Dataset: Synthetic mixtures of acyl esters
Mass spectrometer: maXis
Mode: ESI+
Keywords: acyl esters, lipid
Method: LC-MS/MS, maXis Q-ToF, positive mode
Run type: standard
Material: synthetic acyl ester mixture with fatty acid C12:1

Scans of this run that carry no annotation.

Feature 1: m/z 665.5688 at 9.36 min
peak	m/z	rel_int
1	665.570	999
2	663.467	732
3	470.437	74
4	662.529	59
5	163.147	46
6	157.123	44
7	195.174	42
8	329.159	40
9	365.196	39
10	663.557	39
11	281.137	39
12	251.237	37
13	199.171	36

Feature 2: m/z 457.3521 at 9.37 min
peak	m/z	rel_int
1	457.350	999
2	367.179	35

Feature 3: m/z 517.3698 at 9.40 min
peak	m/z	rel_int
1	517.369	999
2	515.357	90
3	515.417	49
4	233.113	30

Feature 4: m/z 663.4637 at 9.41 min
peak	m/z	rel_int
1	663.466	999
2	661.535	115
3	661.448	65
4	363.181	37

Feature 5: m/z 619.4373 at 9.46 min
peak	m/z	rel_int
1	619.438	999
2	282.278	53
3	540.005	53
4	616.566	53
5	617.423	41
6	617.570	29

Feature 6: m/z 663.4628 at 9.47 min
peak	m/z	rel_int
1	663.465	999
2	661.539	133
3	181.082	58
4	291.160	46

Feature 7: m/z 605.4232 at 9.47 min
peak	m/z	rel_int
1	605.424	999
2	426.430	601
3	427.432	246
4	408.424	165
5	602.526	92
6	342.335	89
7	603.415	84
8	409.419	77
9	603.530	72
10	324.323	61
11	295.149	53
12	310.315	52
13	197.074	43

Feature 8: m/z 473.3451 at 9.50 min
peak	m/z	rel_int
1	473.346	999
2	471.327	58

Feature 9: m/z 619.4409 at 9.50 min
peak	m/z	rel_int
1	619.440	999
2	617.424	65
3	558.024	49
4	540.013	43
5	282.281	38
6	617.321	35
7	251.125	35

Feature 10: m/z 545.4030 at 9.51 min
peak	m/z	rel_int
1	545.401	999
2	545.236	52

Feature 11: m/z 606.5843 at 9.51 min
peak	m/z	rel_int
1	426.430	999
2	427.434	481
3	408.420	414
4	409.424	184
5	342.335	117
6	603.434	51
7	184.172	42
8	604.424	42

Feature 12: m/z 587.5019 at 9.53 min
peak	m/z	rel_int
1	587.501	999
2	305.245	56

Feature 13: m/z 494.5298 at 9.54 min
peak	m/z	rel_int
1	494.531	999
2	270.279	109

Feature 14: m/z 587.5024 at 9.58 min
peak	m/z	rel_int
1	587.504	999
2	305.247	24
3	237.112	11
4	183.091	10

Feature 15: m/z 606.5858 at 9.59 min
peak	m/z	rel_int
1	426.431	999
2	408.421	411
3	427.435	331
4	409.429	149
5	342.338	51

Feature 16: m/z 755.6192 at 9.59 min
peak	m/z	rel_int
1	755.620	999
2	501.394	171
3	557.456	157
4	558.458	95
5	502.400	85
6	475.377	80
7	559.469	56
8	752.526	40

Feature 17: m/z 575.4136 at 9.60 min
peak	m/z	rel_int
1	575.417	999
2	573.397	41

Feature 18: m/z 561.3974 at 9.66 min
peak	m/z	rel_int
1	561.397	999
2	265.250	129
3	247.233	67

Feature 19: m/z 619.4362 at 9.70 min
peak	m/z	rel_int
1	619.434	999
2	617.440	54
3	540.015	47
4	181.084	41
5	558.028	32

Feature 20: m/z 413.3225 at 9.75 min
peak	m/z	rel_int
1	413.324	999

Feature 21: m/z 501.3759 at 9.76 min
peak	m/z	rel_int
1	501.375	999
2	181.085	72
3	295.153	53
4	211.097	39

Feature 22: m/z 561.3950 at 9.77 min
peak	m/z	rel_int
1	561.397	999
2	559.388	102
3	559.476	55
4	559.330	44
5	237.110	35

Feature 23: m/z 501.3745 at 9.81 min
peak	m/z	rel_int
1	501.375	999
2	181.084	47
3	499.361	47
4	193.086	36

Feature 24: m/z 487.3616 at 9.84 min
peak	m/z	rel_int
1	487.360	999
2	485.342	54

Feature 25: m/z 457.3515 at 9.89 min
peak	m/z	rel_int
1	457.350	999
2	249.111	59

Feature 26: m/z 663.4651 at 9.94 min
peak	m/z	rel_int
1	663.464	999
2	661.573	279
3	661.436	77
4	661.358	48
5	383.296	44
6	329.155	39

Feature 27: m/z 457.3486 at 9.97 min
peak	m/z	rel_int
1	457.349	999
2	221.111	44
3	223.094	44
4	455.332	36
5	197.080	36
6	455.279	36

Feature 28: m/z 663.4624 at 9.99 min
peak	m/z	rel_int
1	663.464	999
2	661.573	620
3	661.462	80
4	661.363	59
5	327.222	43
6	365.234	42
7	211.091	40
8	660.510	39

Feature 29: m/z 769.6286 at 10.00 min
peak	m/z	rel_int
1	769.634	999
2	501.389	149
3	489.394	147
4	571.467	87
5	767.547	52
6	572.474	38
7	766.543	34
8	409.207	32
9	490.392	31

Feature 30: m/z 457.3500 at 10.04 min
peak	m/z	rel_int
1	457.350	999
2	455.336	42

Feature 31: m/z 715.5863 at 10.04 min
peak	m/z	rel_int
1	715.587	999
2	447.343	66
3	448.347	49

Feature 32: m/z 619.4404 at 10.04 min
peak	m/z	rel_int
1	619.441	999
2	616.540	92
3	352.352	70
4	282.280	40
5	540.011	39
6	426.430	37
7	617.553	31
8	617.429	27

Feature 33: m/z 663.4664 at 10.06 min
peak	m/z	rel_int
1	663.467	999
2	661.575	420
3	661.527	67
4	529.129	63
5	661.450	51

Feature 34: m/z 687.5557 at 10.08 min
peak	m/z	rel_int
1	687.558	999
2	559.462	64
3	685.421	51
4	181.083	50
5	327.139	49
6	179.107	43

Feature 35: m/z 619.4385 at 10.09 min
peak	m/z	rel_int
1	619.438	999
2	426.435	55
3	540.011	49
4	617.439	41
5	616.538	40
6	209.077	33
7	291.157	31

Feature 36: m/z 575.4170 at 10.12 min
peak	m/z	rel_int
1	575.416	999
2	573.403	44

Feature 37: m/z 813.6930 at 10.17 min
peak	m/z	rel_int
1	813.694	999
2	489.393	274
3	629.550	186
4	490.397	76
5	347.294	49
6	630.550	48
7	221.116	37
8	209.078	35
9	811.712	32
10	811.564	29
11	587.510	28
12	753.714	27
13	810.568	27
14	293.134	26

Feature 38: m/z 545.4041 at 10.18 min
peak	m/z	rel_int
1	545.403	999
2	295.111	39

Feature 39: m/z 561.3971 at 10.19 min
peak	m/z	rel_int
1	561.397	999
2	559.378	69

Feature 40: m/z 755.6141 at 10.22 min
peak	m/z	rel_int
1	755.615	999
2	433.328	258
3	557.453	117
4	434.332	75
5	475.372	56
6	419.314	55
7	345.271	30
8	752.514	29
9	559.462	27
10	560.469	26
11	503.403	22
12	713.572	21
13	420.318	20
14	558.460	20
15	221.150	17
16	501.388	17
17	529.423	17
18	195.098	17
19	543.441	16
20	443.216	15
21	753.524	15
22	235.163	14

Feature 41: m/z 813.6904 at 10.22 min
peak	m/z	rel_int
1	813.694	999
2	489.389	233
3	629.546	202
4	490.396	100
5	630.547	78
6	347.285	26
7	348.295	24
8	771.641	22
9	222.107	18

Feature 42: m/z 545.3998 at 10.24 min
peak	m/z	rel_int
1	545.401	999
2	543.395	39
3	267.124	34

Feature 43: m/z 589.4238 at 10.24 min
peak	m/z	rel_int
1	589.426	999
2	183.060	49
3	536.671	46
4	587.502	43
5	251.237	42

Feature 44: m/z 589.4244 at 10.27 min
peak	m/z	rel_int
1	589.429	999
2	587.483	48

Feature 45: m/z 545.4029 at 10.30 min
peak	m/z	rel_int
1	545.400	999

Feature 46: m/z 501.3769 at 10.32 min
peak	m/z	rel_int
1	501.377	999
2	181.083	65
3	237.109	46
4	499.375	43
5	255.120	39

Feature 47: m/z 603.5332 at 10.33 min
peak	m/z	rel_int
1	603.536	999
2	347.296	150
3	293.177	112
4	265.254	102
5	600.544	102

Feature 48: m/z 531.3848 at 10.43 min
peak	m/z	rel_int
1	531.385	999
2	529.432	27
3	529.397	25
4	195.096	20
5	529.360	20

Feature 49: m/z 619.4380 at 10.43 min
peak	m/z	rel_int
1	619.440	999
2	355.368	712
3	338.343	374
4	356.367	82
5	540.002	55
6	617.427	38
7	339.349	33
8	415.985	33
9	337.360	31
10	617.474	31
11	329.160	30

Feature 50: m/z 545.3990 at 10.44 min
peak	m/z	rel_int
1	545.404	999
2	209.077	45
3	543.439	45
4	281.137	41

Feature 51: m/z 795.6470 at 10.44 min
peak	m/z	rel_int
1	795.649	999
2	501.390	158
3	502.405	112
4	793.649	94
5	793.066	92
6	598.482	69
7	597.485	68
8	794.072	46

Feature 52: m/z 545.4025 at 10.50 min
peak	m/z	rel_int
1	545.400	999
2	543.297	37
3	255.109	33
4	195.103	31

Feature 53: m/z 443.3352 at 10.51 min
peak	m/z	rel_int
1	443.335	999
2	181.081	34
3	441.315	33

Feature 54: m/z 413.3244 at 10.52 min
peak	m/z	rel_int
1	413.325	999
2	413.283	119

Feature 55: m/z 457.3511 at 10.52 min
peak	m/z	rel_int
1	457.350	999

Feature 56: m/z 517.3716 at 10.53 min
peak	m/z	rel_int
1	517.371	999
2	515.353	90
3	515.442	45

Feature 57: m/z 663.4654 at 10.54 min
peak	m/z	rel_int
1	663.466	999
2	661.459	108
3	237.110	51

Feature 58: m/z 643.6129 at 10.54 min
peak	m/z	rel_int
1	643.611	999
2	313.162	47
3	291.154	45
4	641.495	44
5	640.300	37

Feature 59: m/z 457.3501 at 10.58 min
peak	m/z	rel_int
1	457.350	999
2	197.079	55
3	455.335	39

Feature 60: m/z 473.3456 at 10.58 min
peak	m/z	rel_int
1	473.345	999
2	471.328	47
3	181.085	35
